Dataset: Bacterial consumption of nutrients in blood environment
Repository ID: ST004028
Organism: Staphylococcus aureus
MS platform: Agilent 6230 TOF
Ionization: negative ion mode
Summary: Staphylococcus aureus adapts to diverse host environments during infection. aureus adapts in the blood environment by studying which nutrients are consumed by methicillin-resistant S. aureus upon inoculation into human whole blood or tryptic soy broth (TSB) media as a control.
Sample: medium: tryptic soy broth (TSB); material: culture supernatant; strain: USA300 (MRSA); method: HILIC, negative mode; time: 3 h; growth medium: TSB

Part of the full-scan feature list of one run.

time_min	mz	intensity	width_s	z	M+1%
2.90	371.040	1.7e4	19	-	-
2.90	469.099	1.7e4	15	1	30
2.90	493.113	1.6e4	14	-	-
2.90	554.180	1.5e4	35	-	-
2.90	193.025	1.2e4	51	-	-
2.90	492.183	1.0e4	6	-	-
2.90	437.141	8.3e3	12	-	-
2.90	486.146	8.1e3	7	-	-
2.90	772.757	7.8e3	29	-	-
2.92	308.091	2.0e4	15	-	-
2.92	709.243	1.9e4	15	1	44
2.92	554.822	1.8e4	33	-	-
2.92	312.059	1.4e4	13	-	-
2.92	885.169	1.3e4	16	1	35
2.92	141.923	1.3e4	107	-	-
2.92	674.781	1.1e4	26	-	-
2.92	297.078	9.0e3	16	-	-
2.92	609.238	8.4e3	25	-	-
2.92	448.078	7.8e3	8	-	-
2.92	252.056	6.7e3	18	-	-
2.92	84.976	6.3e3	37	-	-
2.92	539.137	6.3e3	20	-	-
2.94	279.049	4.0e4	11	1	15
2.94	246.064	2.9e4	12	-	-
2.94	487.168	2.7e4	9	1	32
2.94	507.125	1.9e4	14	-	-
2.94	234.037	1.8e4	7	-	-
2.94	456.845	1.3e4	43	-	-
2.94	357.113	1.1e4	14	-	-
2.94	447.145	1.1e4	7	-	-
2.94	252.907	9.2e3	27	-	-
2.94	571.248	8.7e3	8	-	-
2.94	1005.127	8.0e3	15	-	-
2.94	378.918	7.7e3	177	-	-
2.94	427.162	7.3e3	9	-	-
2.94	525.245	6.4e3	5	-	-
2.94	696.763	6.4e3	11	-	-
2.94	464.167	6.2e3	7	-	-
2.94	389.189	6.0e3	6	-	-
2.95	1065.925	5.3e4	69	-	-
2.95	611.265	3.8e4	15	1	37
2.95	295.015	2.5e4	12	-	-
2.95	393.132	1.7e4	4	-	-
2.95	295.060	1.5e4	12	-	-
2.95	1057.899	1.1e4	21	-	-
2.95	248.056	1.1e4	4	-	-
2.95	471.112	1.0e4	32	-	-
2.95	462.172	9.6e3	19	-	-
2.95	269.127	6.7e3	22	-	-
2.95	570.159	6.7e3	9	-	-
2.97	765.211	3.0e4	15	1	31
2.97	137.967	2.3e4	48	-	-
2.97	602.199	2.2e4	8	-	-
2.97	787.193	2.1e4	15	1	30
2.97	371.117	1.2e4	25	-	-
2.97	576.804	9.5e3	30	-	-
2.97	907.149	9.3e3	15	-	-
2.97	314.054	8.6e3	24	-	-
2.97	516.146	8.5e3	15	-	-
2.97	290.087	7.8e3	33	-	-
2.97	427.085	7.6e3	9	-	-
2.97	223.043	6.5e3	39	-	-
2.97	366.154	6.2e3	10	-	-
2.99	423.133	1.9e4	15	-	-
2.99	244.066	1.6e4	16	-	-
2.99	328.185	1.1e4	32	-	-
2.99	410.145	9.1e3	5	-	-
2.99	809.173	8.1e3	17	-	-
2.99	478.151	7.7e3	9	-	-
2.99	560.213	6.2e3	7	-	-
3.00	689.216	1.2e4	18	-	-
3.00	232.939	7.6e3	40	-	-
3.00	396.029	6.2e3	5	-	-
3.00	464.153	6.1e3	9	-	-
3.02	441.101	2.4e4	28	-	-
3.02	136.972	1.6e4	47	-	-
3.02	496.240	1.2e4	12	-	-
3.02	540.151	1.2e4	15	-	-
3.02	580.198	1.2e4	19	-	-
3.02	200.065	1.2e4	13	-	-
3.02	387.134	1.1e4	12	-	-
3.02	461.155	9.3e3	11	-	-
3.02	418.003	7.8e3	9	-	-
3.02	627.215	7.4e3	11	-	-
3.02	512.234	7.0e3	9	-	-
3.02	605.211	6.5e3	17	-	-
3.02	310.093	6.3e3	16	-	-
3.04	298.044	2.5e4	12	-	-
3.04	539.993	1.9e4	18	1	24
3.04	644.284	9.5e3	14	-	-
3.04	779.911	8.2e3	17	-	-
3.04	553.124	6.8e3	16	-	-
3.04	591.230	6.6e3	12	-	-
3.04	353.083	6.1e3	9	-	-
3.05	236.045	2.5e4	11	-	-
3.05	346.072	1.1e4	22	-	-
3.05	914.306	7.4e3	8	-	-
3.07	409.136	2.3e4	20	-	-
3.07	561.975	2.1e4	20	1	21
3.07	659.952	1.9e4	18	-	-
3.07	477.140	1.7e4	4	-	-
3.07	545.118	1.2e4	9	-	-
3.07	412.028	1.0e4	23	-	-
3.07	689.087	1.0e4	15	-	-
3.07	399.147	1.0e4	8	-	-
3.07	456.153	9.2e3	10	-	-
3.07	410.154	8.7e3	5	-	-
3.07	394.845	7.5e3	30	-	-
3.07	472.172	7.4e3	13	-	-
3.07	565.215	7.2e3	6	-	-
3.07	520.190	6.0e3	9	-	-
3.09	425.108	4.4e4	14	-	-
3.09	463.999	1.9e4	19	-	-
3.09	564.205	1.4e4	14	-	-
3.09	681.934	1.3e4	19	-	-
3.09	434.143	1.1e4	19	-	-
3.09	417.107	1.1e4	24	-	-
3.09	457.106	8.3e3	9	-	-
3.09	290.089	7.0e3	16	-	-
3.09	504.166	6.2e3	9	-	-
3.10	482.222	2.9e4	18	1	36
3.10	379.166	1.7e4	19	-	-
3.10	518.198	1.3e4	21	-	-
3.10	401.999	1.3e4	20	-	-
3.10	335.074	9.1e3	10	-	-
3.10	323.034	8.4e3	22	-	-
3.12	699.188	4.3e4	23	-	-
3.12	81.978	3.8e4	44	-	-
3.12	466.223	1.7e4	11	-	-
3.12	83.975	1.4e4	44	-	-
3.12	583.957	1.2e4	20	-	-
3.12	415.146	1.2e4	11	-	-
3.12	428.154	8.2e3	24	-	-
3.12	181.024	8.1e3	25	-	-
3.12	801.894	7.1e3	17	-	-
3.12	350.039	7.0e3	10	-	-
3.12	454.136	6.5e3	17	-	-
3.12	443.171	6.4e3	10	-	-
3.14	381.113	2.6e4	24	1	24
3.14	1066.927	1.9e4	67	1	30
3.14	303.085	1.4e4	28	-	-
3.14	828.230	9.1e3	26	-	-
3.14	521.955	8.6e3	20	-	-
3.14	138.888	8.0e3	38	-	-
3.15	473.158	1.3e4	13	-	-
3.15	703.916	9.0e3	20	-	-
3.15	594.164	8.6e3	13	-	-
3.15	264.065	8.0e3	16	-	-
3.15	906.457	7.2e3	18	-	-
3.15	235.042	6.8e3	12	-	-
3.15	297.145	6.4e3	24	-	-
3.17	350.099	2.5e4	12	-	-
3.17	386.081	2.1e4	8	-	-
3.17	153.867	1.4e4	33	-	-
3.17	700.193	1.4e4	23	-	-
3.17	164.956	1.2e4	53	-	-
3.17	507.214	1.0e4	8	-	-
3.17	388.077	9.7e3	8	-	-
3.17	275.061	8.7e3	16	-	-
3.17	274.885	8.3e3	30	-	-
3.17	619.196	7.9e3	15	-	-
3.17	502.174	7.3e3	22	-	-
3.17	164.011	6.6e3	32	-	-
3.19	407.159	1.1e4	13	-	-
3.19	535.248	7.5e3	7	-	-
3.19	451.130	6.5e3	11	-	-
3.19	406.193	6.3e3	8	-	-
3.20	327.130	3.8e4	47	-	-
3.20	175.981	1.1e4	44	-	-
3.20	313.113	1.1e4	20	-	-
3.20	397.101	8.3e3	10	-	-
3.20	178.025	8.1e3	8	-	-
3.20	472.165	7.8e3	43	-	-
3.20	588.249	7.7e3	25	-	-
3.20	470.191	7.2e3	12	-	-
3.20	156.925	6.1e3	34	-	-
3.20	909.466	6.1e3	28	-	-
3.22	351.088	3.0e4	24	-	-
3.22	195.049	2.5e4	28	-	-
3.22	409.119	2.0e4	14	-	-
3.22	521.207	2.0e4	14	1	28
3.22	154.927	1.9e4	33	-	-
3.22	256.060	1.5e4	10	-	-
3.22	505.182	1.4e4	17	-	-
3.22	366.107	1.3e4	12	-	-
3.22	495.301	1.3e4	26	-	-
3.22	448.158	1.2e4	16	-	-
3.22	567.185	1.1e4	36	-	-
3.22	409.209	1.1e4	8	-	-
3.22	333.095	1.0e4	13	-	-
3.22	133.010	9.9e3	6	-	-
3.22	155.864	9.6e3	35	-	-
3.22	410.164	8.9e3	9	-	-
3.22	524.108	8.9e3	29	-	-
3.22	499.201	8.3e3	11	-	-
3.22	243.058	8.2e3	22	-	-
3.22	258.053	8.1e3	7	-	-
3.22	352.099	8.0e3	9	-	-
3.22	835.320	6.6e3	29	-	-
3.24	478.169	2.0e4	17	-	-
3.24	458.159	1.3e4	14	-	-
3.24	273.054	1.2e4	17	-	-
3.24	456.165	1.2e4	11	-	-
3.24	512.108	1.1e4	27	-	-
3.24	165.028	9.1e3	7	-	-
3.24	488.183	8.4e3	23	-	-
3.24	1021.600	7.9e3	15	-	-
3.24	182.028	7.7e3	27	-	-
3.24	397.107	7.4e3	10	-	-
3.24	499.191	7.4e3	6	-	-
3.25	395.117	2.2e4	25	-	-
3.25	287.122	1.9e4	25	-	-
3.25	390.128	1.9e4	14	-	-
3.25	373.129	1.8e4	4	-	-
3.25	849.338	1.7e4	17	1	44
3.25	273.105	1.5e4	16	-	-
3.25	335.080	1.2e4	10	-	-
3.25	251.056	1.1e4	17	-	-
3.25	571.496	1.1e4	20	1	47
3.25	543.224	9.4e3	15	-	-
3.25	427.093	8.7e3	14	-	-
3.25	268.129	7.0e3	19	-	-
3.25	451.138	6.8e3	11	-	-
3.25	334.136	6.6e3	4	-	-
3.25	94.924	6.2e3	18	-	-
3.25	599.526	5.9e3	14	-	-
3.27	242.050	4.5e4	18	-	-
3.27	348.167	4.2e4	21	-	-
3.27	226.038	3.4e4	13	-	-
3.27	393.118	2.9e4	24	-	-
3.27	137.891	2.3e4	38	-	-
3.27	341.108	2.2e4	42	-	-
3.27	140.931	1.8e4	93	-	-
3.27	343.127	1.4e4	20	-	-
3.27	301.138	1.3e4	22	-	-
3.27	409.213	1.2e4	9	-	-
3.27	318.103	1.0e4	15	-	-
3.27	102.956	1.0e4	25	-	-
3.27	263.075	9.8e3	14	-	-
3.27	331.144	9.5e3	12	-	-
3.27	480.164	9.3e3	17	-	-
3.27	312.187	8.7e3	29	-	-
3.27	513.203	8.4e3	11	-	-
3.27	92.927	8.2e3	26	-	-
3.27	403.135	7.9e3	24	-	-
3.27	300.034	7.4e3	11	-	-
3.27	471.277	7.2e3	21	-	-
3.27	423.152	6.8e3	11	-	-
3.27	483.213	6.8e3	13	-	-
3.27	214.012	6.5e3	6	-	-
3.27	176.036	6.5e3	13	-	-
3.27	871.320	6.4e3	12	-	-
3.27	385.133	6.0e3	4	-	-
3.27	398.153	6.0e3	22	-	-
3.29	751.361	3.6e4	15	1	38
3.29	496.178	1.9e4	15	-	-
3.29	391.128	1.5e4	21	-	-
3.29	512.200	1.4e4	17	-	-
3.29	229.043	1.1e4	9	-	-
3.29	273.137	1.1e4	23	-	-
3.29	444.162	8.1e3	9	-	-
3.29	297.097	7.0e3	12	-	-
3.29	248.039	6.6e3	37	-	-
3.29	400.161	6.6e3	20	-	-
3.29	354.123	6.6e3	8	-	-
3.29	497.297	6.0e3	26	-	-
3.30	367.131	2.1e4	15	1	30
3.30	420.161	1.7e4	7	-	-
3.30	212.016	1.5e4	13	-	-
3.30	584.165	1.4e4	13	-	-
3.30	1060.568	1.4e4	20	1	66
3.30	343.132	1.2e4	21	-	-
3.30	469.202	1.2e4	18	-	-
3.30	328.122	1.1e4	5	-	-
3.30	510.175	1.1e4	9	-	-
3.30	417.073	1.1e4	21	-	-
3.30	247.054	1.0e4	18	-	-
3.30	417.138	9.6e3	17	-	-
3.30	414.166	9.2e3	12	-	-
3.30	360.122	9.1e3	14	-	-
3.30	519.196	7.5e3	27	-	-
3.30	595.212	7.1e3	14	-	-
3.30	412.175	6.5e3	7	-	-
3.32	364.188	3.7e4	4	-	-
3.32	289.072	2.1e4	12	-	-
3.32	312.060	2.0e4	11	-	-
3.32	252.056	1.7e4	8	-	-
3.32	422.147	1.7e4	13	-	-
3.32	442.163	1.5e4	15	-	-
3.32	260.087	1.4e4	14	-	-
3.32	329.120	1.4e4	27	-	-
3.32	277.075	1.2e4	5	-	-
3.32	416.140	1.1e4	17	-	-
3.32	317.104	1.1e4	11	-	-
3.32	318.107	1.0e4	8	-	-
3.32	559.120	8.4e3	4	-	-
3.32	450.150	8.3e3	18	-	-
3.32	553.243	8.0e3	16	-	-
3.32	324.104	7.1e3	13	-	-
3.32	299.098	7.0e3	14	-	-
3.32	388.200	6.9e3	4	-	-
3.32	599.233	6.5e3	26	-	-
3.32	798.964	6.4e3	7	-	-
3.32	643.283	6.3e3	12	-	-
3.32	384.152	6.3e3	12	-	-
3.34	486.183	3.8e4	16	1	29
3.34	358.185	2.1e4	5	-	-
3.34	266.073	1.1e4	10	-	-
3.34	617.003	1.1e4	11	-	-
3.34	320.085	1.1e4	7	-	-
3.34	383.119	9.8e3	17	-	-
3.34	291.077	7.9e3	16	-	-
3.34	326.078	7.8e3	7	-	-
3.34	421.157	7.8e3	9	-	-
3.34	776.980	7.6e3	10	-	-
3.34	539.261	6.1e3	8	-	-
3.35	264.074	2.3e4	10	-	-
3.35	369.139	1.7e4	14	-	-
3.35	983.993	1.6e4	144	-	-
3.35	679.003	1.4e4	10	-	-
3.35	573.253	1.4e4	26	-	-
3.35	806.111	8.2e3	11	-	-
3.35	581.222	7.2e3	15	-	-
3.35	652.307	6.2e3	9	-	-
3.35	574.249	6.0e3	18	-	-
3.37	657.020	2.1e4	12	-	-
3.37	568.157	1.7e4	14	1	32
3.37	441.034	1.5e4	9	-	-
3.37	730.257	1.2e4	25	1	40
3.37	653.286	9.0e3	25	-	-
3.37	667.298	8.9e3	28	1	58
3.37	623.201	7.9e3	22	-	-
3.37	575.061	7.4e3	25	-	-
3.37	606.178	6.9e3	19	-	-
3.37	614.269	6.7e3	21	-	-
3.37	386.143	6.2e3	5	-	-
3.39	559.044	3.5e4	14	1	16
3.39	507.075	2.5e4	27	-	-
3.39	441.091	2.4e4	12	-	-
3.39	415.151	1.4e4	12	-	-
3.39	499.043	1.2e4	30	-	-
3.39	695.264	1.0e4	15	1	54
3.39	613.273	1.0e4	10	-	-
3.39	629.237	6.2e3	15	-	-
3.39	671.329	6.2e3	4	-	-
3.40	1021.125	1.4e4	8	1	49
3.40	538.148	1.4e4	15	-	-
3.40	688.336	1.1e4	13	-	-
3.40	923.140	1.0e4	21	-	-
3.40	615.256	9.7e3	27	-	-
3.40	513.118	9.2e3	23	-	-
3.40	669.249	7.7e3	8	-	-
3.40	1022.141	7.7e3	10	-	-
3.40	551.152	6.4e3	12	-	-
3.40	959.109	6.1e3	21	-	-
3.42	686.157	5.1e4	19	1	29
3.42	385.138	1.4e4	14	-	-
3.42	709.251	1.2e4	15	1	40
3.42	625.204	1.1e4	7	-	-
3.42	714.331	9.0e3	19	-	-
3.42	833.399	6.2e3	9	-	-
3.42	375.069	6.2e3	4	-	-
3.44	691.276	1.5e4	10	1	38
3.44	603.226	1.2e4	4	-	-
3.44	1148.241	6.2e3	14	-	-
3.45	537.160	1.5e4	25	-	-
3.45	457.101	1.2e4	4	-	-
3.45	654.303	1.0e4	28	-	-
3.45	681.208	6.7e3	16	-	-
3.45	707.275	6.0e3	12	-	-
3.47	901.159	4.8e4	19	1	30
3.47	832.391	1.8e4	23	1	37
3.47	617.238	8.8e3	18	1	46
3.47	1028.271	7.2e3	14	1	69
3.49	839.159	4.4e4	19	1	30
3.49	479.090	1.6e4	18	-	-
3.49	214.081	1.0e4	26	-	-
3.49	480.092	9.1e3	15	-	-
3.49	844.428	7.9e3	14	-	-
3.49	442.146	7.7e3	5	-	-
3.49	487.036	6.2e3	17	-	-
3.49	845.416	6.1e3	15	-	-
3.50	803.182	2.4e4	16	1	28
3.50	660.230	8.4e3	40	-	-
3.50	871.171	7.3e3	20	-	-
3.52	987.335	1.1e4	27	1	48
3.52	477.010	9.7e3	19	-	-
3.52	744.171	6.9e3	7	-	-
3.54	741.182	4.6e4	14	1	30
3.54	1145.299	3.1e4	12	1	40
3.54	634.256	2.1e4	19	-	-
3.54	787.189	1.4e4	16	1	30
3.54	809.170	1.1e4	16	-	-
3.54	582.100	1.0e4	18	-	-
3.54	431.136	7.1e3	15	-	-
3.55	699.239	6.0e3	6	-	-
3.57	545.199	9.2e3	25	1	40
3.57	1021.610	6.7e3	10	-	-
3.59	831.386	4.2e4	23	-	-
3.59	571.268	3.5e4	26	1	29
